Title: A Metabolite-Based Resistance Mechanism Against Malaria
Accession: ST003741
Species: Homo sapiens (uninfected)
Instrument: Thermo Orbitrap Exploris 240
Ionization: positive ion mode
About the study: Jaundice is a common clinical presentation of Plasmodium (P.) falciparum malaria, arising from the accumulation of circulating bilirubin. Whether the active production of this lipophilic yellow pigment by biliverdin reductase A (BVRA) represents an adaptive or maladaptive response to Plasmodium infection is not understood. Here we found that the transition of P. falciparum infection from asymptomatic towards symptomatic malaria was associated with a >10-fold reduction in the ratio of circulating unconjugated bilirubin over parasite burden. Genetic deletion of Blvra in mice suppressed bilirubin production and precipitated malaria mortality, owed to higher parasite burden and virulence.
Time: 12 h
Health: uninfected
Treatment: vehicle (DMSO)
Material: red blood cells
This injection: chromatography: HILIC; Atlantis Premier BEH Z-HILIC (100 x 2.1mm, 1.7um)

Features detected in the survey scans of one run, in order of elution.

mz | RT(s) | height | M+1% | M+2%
395.2394 | 597 | 8.2e4 | - | -
199.1205 | 598 | 1.9e5 | 10 | -
162.1122 | 598 | 1.4e5 | - | -
210.1961 | 598 | 9.4e4 | - | -
472.2393 | 598 | 9.0e4 | 17 | -
204.2260 | 599 | 7.1e4 | - | -
233.0782 | 599 | 6.5e4 | - | -
198.1294 | 599 | 1.4e5 | - | -
198.1182 | 599 | 1.3e5 | - | -
371.0465 | 599 | 1.3e5 | - | -
270.1920 | 599 | 1.1e5 | - | -
262.1281 | 599 | 6.5e4 | - | -
95.0601 | 599 | 5.9e4 | - | -
114.0660 | 600 | 4.7e5 | - | -
359.0908 | 600 | 1.9e5 | 13 | -
346.0564 | 600 | 1.6e5 | - | -
166.0860 | 600 | 8.8e4 | - | -
200.1275 | 600 | 8.8e4 | - | -
132.1017 | 601 | 3.8e5 | - | -
184.9852 | 601 | 2.9e5 | - | -
492.1254 | 601 | 2.4e5 | 17 | -
514.1072 | 601 | 2.1e5 | 17 | -
148.0732 | 601 | 2.1e5 | - | -
101.0707 | 601 | 1.8e5 | - | -
252.1438 | 601 | 1.8e5 | 14 | -
152.0315 | 601 | 1.7e5 | - | -
198.1171 | 601 | 1.2e5 | - | -
385.1746 | 601 | 1.1e5 | - | -
495.1335 | 601 | 1.0e5 | 40 | 39
167.0214 | 601 | 9.7e4 | - | -
293.0839 | 601 | 8.3e4 | - | -
380.1898 | 601 | 7.9e4 | - | -
698.1320 | 601 | 7.8e4 | - | -
153.0656 | 601 | 7.7e4 | - | -
505.1597 | 601 | 7.4e4 | - | -
530.0812 | 601 | 6.8e4 | - | -
213.1360 | 601 | 6.8e4 | - | -
372.0441 | 601 | 6.4e4 | - | -
84.0442 | 602 | 6.2e5 | - | -
225.1264 | 602 | 3.5e5 | 10 | -
247.1083 | 602 | 3.3e5 | 10 | 7
207.0139 | 602 | 2.6e5 | - | -
315.1270 | 602 | 2.2e5 | 9 | -
245.9930 | 602 | 1.6e5 | - | -
151.0475 | 602 | 1.4e5 | - | -
682.1580 | 602 | 1.3e5 | 33 | -
477.1608 | 602 | 1.1e5 | - | -
331.0920 | 602 | 9.6e4 | - | -
527.1415 | 602 | 9.6e4 | - | -
349.0646 | 602 | 9.3e4 | - | -
173.0781 | 602 | 7.2e4 | - | -
521.1245 | 602 | 6.2e4 | - | -
499.1428 | 602 | 6.2e4 | - | -
409.2552 | 602 | 6.0e4 | - | -
290.9651 | 602 | 6.0e4 | - | -
373.0419 | 602 | 5.9e4 | - | -
147.0800 | 603 | 1.8e5 | - | -
337.1090 | 603 | 1.3e5 | - | -
244.0223 | 603 | 6.3e4 | - | -
64.0156 | 604 | 2.0e5 | - | -
167.0125 | 604 | 1.5e5 | - | -
95.0602 | 604 | 6.1e4 | - | -
194.1173 | 605 | 4.4e5 | - | -
375.0650 | 605 | 8.6e4 | - | -
417.2216 | 606 | 7.2e4 | - | -
133.0606 | 608 | 3.7e5 | - | -
182.1649 | 608 | 2.0e5 | 14 | -
145.1697 | 608 | 6.9e4 | - | -
115.1228 | 610 | 4.3e5 | - | -
130.1588 | 610 | 3.2e5 | - | -
72.0807 | 611 | 2.7e5 | - | -
191.1388 | 612 | 1.4e5 | - | -
177.0244 | 613 | 3.6e5 | 5 | -
192.9983 | 613 | 1.5e5 | - | -
331.0596 | 613 | 7.4e4 | - | -
87.0551 | 614 | 2.1e5 | - | -
318.0253 | 614 | 7.3e4 | - | -
198.1295 | 614 | 6.4e4 | - | -
303.0608 | 614 | 6.1e4 | - | -
284.1061 | 615 | 1.2e5 | - | -
147.1683 | 615 | 7.2e4 | - | -
88.0391 | 615 | 6.6e4 | - | -
194.1173 | 616 | 4.4e5 | - | -
247.1084 | 616 | 1.7e5 | 10 | -
104.1068 | 616 | 6.7e4 | - | -
252.1439 | 616 | 6.5e4 | - | -
263.0823 | 617 | 3.9e5 | 11 | 6
102.1275 | 618 | 2.5e5 | - | -
60.0443 | 618 | 1.5e5 | - | -
110.0568 | 618 | 1.3e5 | - | -
150.0135 | 620 | 6.6e4 | - | -
115.1228 | 624 | 4.1e5 | - | -
156.1492 | 624 | 9.6e4 | - | -
195.1544 | 627 | 9.6e4 | - | -
194.1172 | 629 | 3.6e5 | - | -
114.0911 | 632 | 1.5e5 | - | -
113.1071 | 633 | 4.5e5 | - | -
115.1228 | 634 | 4.3e5 | 8 | -
116.1068 | 636 | 1.1e5 | - | -
194.1172 | 637 | 3.6e5 | - | -
